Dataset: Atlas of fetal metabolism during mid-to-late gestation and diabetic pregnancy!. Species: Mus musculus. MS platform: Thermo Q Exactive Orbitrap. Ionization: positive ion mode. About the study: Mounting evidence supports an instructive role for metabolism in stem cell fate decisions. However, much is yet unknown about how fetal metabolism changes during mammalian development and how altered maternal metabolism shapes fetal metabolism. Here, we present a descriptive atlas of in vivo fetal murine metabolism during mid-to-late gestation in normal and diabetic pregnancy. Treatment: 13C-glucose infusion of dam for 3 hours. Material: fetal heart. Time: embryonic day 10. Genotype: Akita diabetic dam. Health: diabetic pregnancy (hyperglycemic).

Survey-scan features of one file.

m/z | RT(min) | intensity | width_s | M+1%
223.9803 | 19.56 | 6.8e3 | 316 | -
275.9782 | 19.56 | 6.2e3 | 305 | -
171.1732 | 19.56 | 4.3e3 | 29 | -
118.1006 | 19.56 | 4.1e3 | 61 | -
212.1783 | 19.62 | 2.5e4 | 50 | -
189.1229 | 19.62 | 4.3e3 | 36 | -
328.9101 | 19.62 | 3.8e3 | 96 | -
195.9744 | 19.68 | 8.5e3 | 320 | -
258.9286 | 19.68 | 5.5e3 | 316 | -
274.9440 | 19.74 | 2.6e4 | 340 | -
219.9830 | 19.80 | 4.3e4 | 337 | -
188.1758 | 19.80 | 1.1e4 | 89 | -
224.9415 | 19.80 | 3.8e3 | 32 | -
162.0707 | 19.86 | 2.6e4 | 356 | -
384.9054 | 19.86 | 7.5e3 | 337 | -
432.8873 | 19.86 | 5.0e3 | 277 | -
379.8989 | 19.86 | 4.9e3 | 276 | -
390.0128 | 19.86 | 4.6e3 | 276 | -
271.2268 | 19.86 | 4.2e3 | 258 | -
139.0181 | 19.92 | 1.7e5 | 358 | -
143.0398 | 19.92 | 1.4e5 | 356 | -
164.0670 | 19.92 | 9.2e4 | 369 | 5
273.9601 | 19.92 | 7.4e4 | 340 | -
297.9601 | 19.92 | 3.3e4 | 350 | -
274.9939 | 19.92 | 3.1e4 | 328 | -
180.0446 | 19.92 | 2.7e4 | 375 | -
157.0286 | 19.92 | 1.7e4 | 315 | -
359.9219 | 19.92 | 9.0e3 | 327 | -
278.9281 | 19.92 | 6.4e3 | 316 | -
355.9462 | 19.92 | 4.2e3 | 255 | -
237.0014 | 19.92 | 3.9e3 | 84 | -
163.0330 | 19.98 | 1.2e4 | 347 | -
123.0074 | 19.98 | 6.1e3 | 323 | -
148.0969 | 19.98 | 4.8e3 | 359 | -
284.8671 | 19.98 | 4.4e3 | 84 | -
178.9565 | 19.98 | 4.2e3 | 302 | -
312.9001 | 19.98 | 4.2e3 | 56 | -
216.1599 | 19.98 | 4.0e3 | 18 | -
338.8944 | 20.04 | 4.1e3 | 169 | -
212.1284 | 20.10 | 3.0e4 | 89 | -
